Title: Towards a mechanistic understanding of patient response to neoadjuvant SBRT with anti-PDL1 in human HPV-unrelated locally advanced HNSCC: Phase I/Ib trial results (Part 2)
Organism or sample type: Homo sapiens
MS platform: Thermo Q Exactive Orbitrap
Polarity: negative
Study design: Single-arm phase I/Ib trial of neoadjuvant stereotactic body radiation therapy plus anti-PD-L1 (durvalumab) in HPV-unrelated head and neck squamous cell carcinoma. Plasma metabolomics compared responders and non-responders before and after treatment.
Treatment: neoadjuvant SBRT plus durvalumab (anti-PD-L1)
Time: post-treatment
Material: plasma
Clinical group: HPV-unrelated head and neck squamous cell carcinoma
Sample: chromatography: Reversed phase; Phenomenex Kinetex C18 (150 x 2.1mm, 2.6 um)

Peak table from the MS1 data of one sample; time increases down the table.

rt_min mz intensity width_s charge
1.42 218.949 6.6e3 5 -
1.42 107.925 6.4e3 6 -
1.42 154.025 6.4e3 10 -
1.42 146.071 5.9e3 9 -
1.42 176.950 5.3e3 5 -
1.43 144.044 7.1e3 4 -
1.44 72.992 6.8e4 55 -
1.44 131.035 1.3e4 12 -
1.44 159.938 6.6e3 6 -
1.44 191.946 4.2e3 3 -
1.45 89.924 6.6e3 3 -
1.45 109.014 5.4e3 6 -
1.45 156.920 8.8e3 20 -
1.45 118.013 8.1e3 16 -
1.45 180.972 7.7e3 10 -
1.45 144.029 6.1e3 6 -
1.45 158.089 6.1e3 7 -
1.45 180.041 5.9e3 4 -
1.45 154.050 5.7e3 5 -
1.45 151.014 5.2e3 3 -
1.46 172.957 2.4e4 40 -
1.46 144.040 6.1e3 2 -
1.47 111.044 6.7e3 5 -
1.49 192.958 7.0e3 16 -
1.50 118.898 9.8e3 18 -
1.50 182.027 9.2e3 10 -
1.50 171.955 7.4e3 12 -
1.50 269.060 7.3e3 4 -
1.50 168.947 6.9e3 4 -
1.50 260.023 2.2e4 5 -
1.50 199.804 9.1e3 14 -
1.50 165.836 8.9e3 13 -
1.50 147.920 6.5e3 6 -
1.50 116.042 6.0e3 9 -
1.50 239.077 6.0e3 8 -
1.50 232.973 5.9e3 10 -
1.50 169.122 5.6e3 6 -
1.51 98.954 8.6e3 39 -
1.51 112.050 7.3e3 22 -
1.51 175.963 6.0e3 4 -
1.52 91.029 1.9e5 9 -
1.52 162.967 2.9e4 4 -
1.52 132.899 2.4e4 36 -
1.52 132.029 1.5e4 32 -
1.52 129.018 1.1e4 14 -
1.52 139.014 9.9e3 24 -
1.52 200.880 9.7e3 39 -
1.52 210.958 7.7e3 18 -
1.52 184.976 6.7e3 8 -
1.52 172.885 6.3e3 6 -
1.52 144.040 6.2e3 8 -
1.52 130.013 5.8e3 4 -
1.52 257.819 5.7e3 4 -
1.52 144.065 5.3e3 2 -
1.53 206.861 4.5e4 25 -
1.53 224.938 3.3e4 37 -
1.53 91.930 1.5e4 28 -
1.53 213.113 1.3e4 9 -
1.53 346.993 1.0e4 44 -
1.53 116.078 9.1e3 20 -
1.53 243.909 9.0e3 39 -
1.53 161.947 8.5e3 10 -
1.53 154.946 7.6e3 20 -
1.53 161.979 7.3e3 9 -
1.53 172.976 6.7e3 5 -
1.53 123.008 6.2e3 11 -
1.53 150.937 5.0e3 7 -
1.55 115.002 1.1e4 6 -
1.57 188.985 2.3e4 6 -
1.57 172.141 6.8e3 7 -
1.57 144.029 6.1e3 4 -
1.57 207.105 5.8e3 9 -
1.57 176.970 5.1e3 5 -
1.58 176.950 6.2e3 9 -
1.58 173.117 6.0e3 12 -
1.58 124.998 5.1e3 2 -
1.59 257.819 6.0e3 2 -
1.59 105.029 5.7e3 6 -
1.59 89.924 5.2e3 5 -
1.59 142.040 4.5e3 4 -
1.60 159.040 5.2e3 5 -
1.62 308.956 4.9e3 6 -
1.63 162.967 2.6e4 6 -
1.63 107.011 6.7e3 7 -
1.63 97.028 5.3e3 6 -
1.63 91.029 1.7e5 3 -
1.63 116.053 1.8e4 36 -
1.63 150.001 5.2e3 7 -
1.64 227.201 1.5e4 46 -
1.64 218.949 9.7e3 5 -
1.64 82.016 6.6e3 5 -
1.64 203.982 4.9e3 8 -
1.65 241.217 8.6e3 37 -
1.66 215.009 2.6e4 12 -
1.66 309.823 1.6e4 25 -
1.66 180.939 1.5e4 20 -
1.66 115.002 1.1e4 3 -
1.66 284.990 1.1e4 7 -
1.66 119.946 9.1e3 6 -
1.66 222.884 8.7e3 22 -
